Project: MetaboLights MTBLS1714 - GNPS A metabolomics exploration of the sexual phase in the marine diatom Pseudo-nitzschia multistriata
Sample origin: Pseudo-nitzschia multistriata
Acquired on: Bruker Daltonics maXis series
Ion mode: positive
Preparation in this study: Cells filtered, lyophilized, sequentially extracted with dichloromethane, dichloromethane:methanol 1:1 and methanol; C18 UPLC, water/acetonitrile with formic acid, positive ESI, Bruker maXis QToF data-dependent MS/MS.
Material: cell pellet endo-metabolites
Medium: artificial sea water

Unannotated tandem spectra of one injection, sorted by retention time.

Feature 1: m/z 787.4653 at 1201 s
{[184.0736,465], [325.2333,496], [351.2502,698], [551.2512,887], [561.4479,9999], [562.4512,3559], [563.4607,1684], [577.2665,559], [787.4621,3178]}

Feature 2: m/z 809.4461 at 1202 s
{[184.0738,353], [270.9844,409], [329.0271,374], [555.2212,352], [581.2371,255], [809.4449,9999]}

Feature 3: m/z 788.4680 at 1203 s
{[230.9934,453], [325.2328,502], [351.2520,623], [551.2490,942], [561.4487,9999], [562.4518,3715], [563.4614,1487], [564.4658,453], [577.2629,675], [788.4665,1328]}

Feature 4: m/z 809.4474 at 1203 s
{[198.9651,341], [270.9853,316], [329.0277,396], [555.2209,319], [581.2367,267], [809.4448,9999]}

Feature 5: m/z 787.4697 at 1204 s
{[325.2346,588], [351.2503,597], [551.2487,995], [561.4489,9999], [562.4524,3640], [563.4614,1537], [564.4666,500], [577.2640,811], [787.4645,2622]}

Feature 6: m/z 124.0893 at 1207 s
{[83.0603,676], [106.0650,458], [122.0967,3813], [124.0871,9999]}

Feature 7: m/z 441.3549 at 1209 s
{[441.3549,9999]}

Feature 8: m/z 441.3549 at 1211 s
{[441.3547,9999]}

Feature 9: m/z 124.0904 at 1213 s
{[83.0607,595], [106.0658,329], [122.0966,3698], [124.0871,9999]}

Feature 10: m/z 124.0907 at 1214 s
{[82.0650,312], [83.0602,600], [122.0964,3547], [124.0872,9999]}

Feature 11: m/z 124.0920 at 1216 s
{[83.0602,1841], [106.0650,1113], [122.0968,9999]}

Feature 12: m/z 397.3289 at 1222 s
{[397.3291,9999]}

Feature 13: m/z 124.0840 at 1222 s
{[83.0608,558], [107.0726,304], [122.0968,4370], [124.0872,9999]}

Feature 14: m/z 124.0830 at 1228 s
{[82.0654,230], [83.0600,623], [106.0656,238], [122.0964,3003], [124.0870,9999]}

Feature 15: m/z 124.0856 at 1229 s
{[77.0392,222], [83.0605,457], [106.0650,255], [122.0964,3288], [124.0871,9999]}

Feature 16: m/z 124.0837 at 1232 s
{[82.0651,208], [83.0602,589], [122.0966,3298], [124.0869,9999]}

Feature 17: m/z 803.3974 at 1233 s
{[184.0734,1183], [226.9517,541], [803.3967,9999]}

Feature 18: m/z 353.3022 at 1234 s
{[90.9764,576], [99.0622,426], [353.3026,9999]}

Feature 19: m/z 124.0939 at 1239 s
{[79.0539,817], [82.0650,1034], [83.0602,914], [122.0965,9999]}

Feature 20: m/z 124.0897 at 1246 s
{[83.0606,552], [106.0652,252], [122.0968,2966], [124.0872,9999]}

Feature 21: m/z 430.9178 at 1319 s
{[90.9767,5991], [158.9644,8920], [226.9518,9999], [429.3188,2573]}

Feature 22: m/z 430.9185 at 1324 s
{[90.9767,7221], [158.9645,9491], [226.9521,9999], [227.9564,494], [429.3188,2221]}

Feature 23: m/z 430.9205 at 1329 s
{[90.9768,7372], [158.9647,9106], [226.9522,9999], [227.9562,519], [429.3191,3569]}

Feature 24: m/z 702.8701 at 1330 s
{[90.9767,4384], [158.9641,699], [226.9521,9999], [227.9557,517], [294.9400,925], [362.9268,2605], [430.9167,947]}

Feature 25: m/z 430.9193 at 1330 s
{[90.9771,7665], [158.9648,9999], [226.9523,9906], [227.9561,613], [429.3196,2668]}

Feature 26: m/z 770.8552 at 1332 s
{[90.9767,4960], [158.9643,1415], [226.9516,9999], [265.9619,539], [294.9390,1215], [362.9266,3740], [430.9138,2364]}

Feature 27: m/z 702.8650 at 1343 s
{[90.9768,3662], [158.9644,991], [226.9521,9999], [294.9397,955], [362.9275,2125], [430.9138,821]}

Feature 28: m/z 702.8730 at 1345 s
{[90.9768,3879], [158.9644,925], [226.9521,9999], [227.9550,413], [294.9396,1035], [362.9267,2724], [430.9152,885]}

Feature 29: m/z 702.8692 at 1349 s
{[90.9770,3515], [158.9646,778], [226.9520,9999], [227.9562,490], [294.9394,758], [362.9265,2408], [430.9136,740]}

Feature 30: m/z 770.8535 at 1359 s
{[90.9766,4226], [158.9642,1340], [226.9521,9999], [227.9556,551], [294.9399,1172], [362.9271,3247], [430.9142,1941]}

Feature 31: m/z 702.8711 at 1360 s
{[90.9769,3527], [158.9644,672], [226.9517,9999], [294.9391,795], [362.9269,2336], [430.9154,622]}

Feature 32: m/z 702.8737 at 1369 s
{[90.9770,4082], [158.9648,599], [226.9518,9999], [294.9389,1024], [362.9270,3037], [430.9131,1125]}

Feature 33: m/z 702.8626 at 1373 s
{[90.9768,3608], [158.9644,792], [226.9518,9999], [294.9392,973], [362.9270,2573], [430.9148,796]}

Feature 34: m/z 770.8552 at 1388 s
{[90.9769,4821], [158.9642,1304], [226.9517,9999], [294.9394,1356], [362.9268,4206], [430.9141,2771], [498.9005,457]}

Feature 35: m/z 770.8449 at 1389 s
{[90.9768,4040], [158.9646,906], [226.9519,9999], [294.9387,1041], [362.9274,3857], [430.9142,2140], [498.9005,419]}

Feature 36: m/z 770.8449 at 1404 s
{[90.9768,4094], [158.9639,905], [226.9518,9999], [294.9384,762], [362.9268,4206], [430.9136,1964]}

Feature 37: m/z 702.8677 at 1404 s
{[90.9768,3064], [158.9638,842], [226.9521,9999], [227.9548,458], [294.9395,991], [362.9277,2690], [430.9141,861]}

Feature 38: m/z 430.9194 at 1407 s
{[90.9771,5590], [158.9647,8432], [226.9521,9999], [429.3188,2124]}

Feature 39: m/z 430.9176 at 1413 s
{[90.9770,6035], [158.9644,8349], [226.9519,9999], [227.9550,401], [429.3193,2023]}

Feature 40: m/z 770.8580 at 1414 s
{[90.9768,4860], [158.9647,1229], [226.9519,9999], [227.9550,420], [294.9394,981], [362.9272,4228], [430.9145,2055]}

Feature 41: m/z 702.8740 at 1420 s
{[90.9768,2990], [158.9641,877], [226.9518,9999], [294.9393,875], [362.9270,2470], [430.9131,697]}

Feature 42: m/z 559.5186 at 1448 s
{[226.9523,534], [559.5179,9999]}

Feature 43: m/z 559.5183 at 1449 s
{[226.9520,380], [559.5179,9999]}

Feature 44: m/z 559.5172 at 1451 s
{[559.3821,362], [559.5180,9999]}

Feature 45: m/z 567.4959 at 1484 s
{[90.9767,2167], [158.9637,1186], [226.9518,9999], [227.9557,484], [567.4941,769]}

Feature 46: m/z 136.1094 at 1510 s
{[79.0542,681], [106.0658,542], [120.0811,1113], [121.0890,1611], [134.0970,941], [136.1124,9999]}

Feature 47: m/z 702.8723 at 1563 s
{[90.9767,3718], [158.9637,898], [226.9516,9999], [294.9388,1276], [362.9268,2386], [430.9141,514]}

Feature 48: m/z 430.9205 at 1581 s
{[90.9767,6249], [158.9647,8393], [226.9517,9999], [227.9563,540], [429.3195,3091]}

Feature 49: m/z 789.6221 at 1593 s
{[90.9771,693], [226.9525,1139], [265.9624,526], [789.6221,9999]}

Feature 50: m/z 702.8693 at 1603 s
{[90.9770,3515], [158.9640,821], [226.9521,9999], [294.9401,933], [362.9277,1662], [430.9148,523]}

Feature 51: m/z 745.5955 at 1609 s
{[90.9773,482], [226.9520,1192], [745.5945,9999]}

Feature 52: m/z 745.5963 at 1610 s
{[90.9771,480], [226.9513,659], [265.9633,489], [745.5957,9999]}

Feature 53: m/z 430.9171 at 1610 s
{[90.9767,6889], [158.9645,9579], [226.9519,9999], [227.9555,520], [429.3189,4516]}

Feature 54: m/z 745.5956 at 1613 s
{[90.9763,509], [226.9512,702], [745.5941,9999]}

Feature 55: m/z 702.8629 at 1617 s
{[90.9767,3415], [158.9639,685], [226.9517,9999], [227.9550,483], [294.9398,872], [362.9265,2152], [430.9125,659]}

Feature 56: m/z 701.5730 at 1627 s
{[90.9768,2981], [158.9643,555], [226.9521,9999], [294.9392,1098], [362.9268,1843], [430.9148,623], [701.5684,2210]}

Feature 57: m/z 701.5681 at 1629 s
{[90.9768,3149], [158.9647,546], [226.9517,9999], [294.9389,1052], [362.9264,1844], [430.9149,712], [701.5679,3059]}

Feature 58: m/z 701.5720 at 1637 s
{[90.9773,3381], [158.9648,810], [226.9521,9999], [265.9618,547], [294.9404,1225], [362.9271,2485], [430.9150,867], [701.5696,7333]}

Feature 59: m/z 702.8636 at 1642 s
{[90.9770,3381], [158.9650,997], [226.9521,9999], [294.9394,1041], [362.9269,2510], [430.9145,738]}

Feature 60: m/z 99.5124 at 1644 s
{[55.9347,1340], [57.9351,1279], [59.9304,892], [68.9936,655], [72.9371,4887], [77.9987,3674], [78.9988,1318], [79.9968,709], [81.9377,2221], [82.9966,1822], [83.9968,554], [86.0061,496], [87.0041,9999], [88.0045,3825], [89.0024,1260], [96.0095,2212], [97.0097,3093], [98.0069,1219]}

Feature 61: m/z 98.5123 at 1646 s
{[55.9345,1113], [57.9347,687], [68.9934,776], [72.9371,3869], [77.9988,5136], [78.9988,900], [81.9374,2289], [82.9967,2193], [86.0061,550], [87.0042,9999], [88.0044,1715], [89.0023,476], [96.0094,1825], [97.0097,1185]}

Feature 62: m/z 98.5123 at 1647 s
{[55.9345,426], [68.9934,969], [72.9371,2477], [77.9988,5429], [78.9991,634], [81.9374,1406], [82.9967,2959], [87.0041,9999], [88.0042,1216], [89.0022,432], [96.0095,1411], [96.9999,561], [97.0097,517]}

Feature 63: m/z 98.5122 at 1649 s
{[55.9344,464], [68.9936,846], [72.9372,2673], [77.9988,5048], [81.9377,1256], [82.9967,2226], [86.0066,417], [87.0042,9999], [88.0046,809], [96.0095,1271]}

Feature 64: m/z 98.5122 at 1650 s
{[68.9934,937], [72.9372,2700], [77.9988,6020], [81.9374,1560], [82.9965,2925], [86.0061,417], [87.0040,9999], [88.0044,748], [96.0094,1571], [97.0000,541], [97.0096,427]}

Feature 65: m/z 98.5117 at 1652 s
{[55.9342,413], [68.9935,861], [72.9371,2849], [77.9987,6098], [81.9376,1474], [82.9965,3015], [86.0064,482], [87.0042,9999], [88.0042,737], [96.0095,1254], [96.9998,536]}

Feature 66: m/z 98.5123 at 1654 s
{[55.9345,676], [68.9937,739], [72.9372,2905], [77.9989,5244], [81.9376,1572], [82.9966,2422], [87.0042,9999], [88.0046,559], [96.0098,1566]}

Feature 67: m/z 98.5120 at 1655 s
{[68.9934,673], [72.9371,2817], [77.9987,5136], [81.9375,1476], [82.9966,2807], [86.0064,552], [87.0041,9999], [88.0049,524], [96.0093,1588], [96.9995,488]}

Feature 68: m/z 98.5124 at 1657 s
{[68.9936,847], [72.9372,2394], [77.9988,5507], [81.9375,1348], [82.9965,2995], [86.0065,548], [87.0041,9999], [88.0043,526], [96.0095,1522], [96.9997,416]}

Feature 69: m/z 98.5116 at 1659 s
{[55.9345,459], [68.9937,817], [72.9372,2461], [77.9988,4545], [81.9376,1422], [82.9968,2246], [86.0064,467], [87.0042,9999], [88.0047,462], [96.0096,1374]}

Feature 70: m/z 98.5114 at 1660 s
{[55.9346,711], [68.9934,696], [72.9370,4314], [77.9987,5693], [81.9375,1965], [82.9965,2563], [86.0061,541], [87.0040,9999], [88.0044,579], [96.0094,1477], [96.9997,437]}
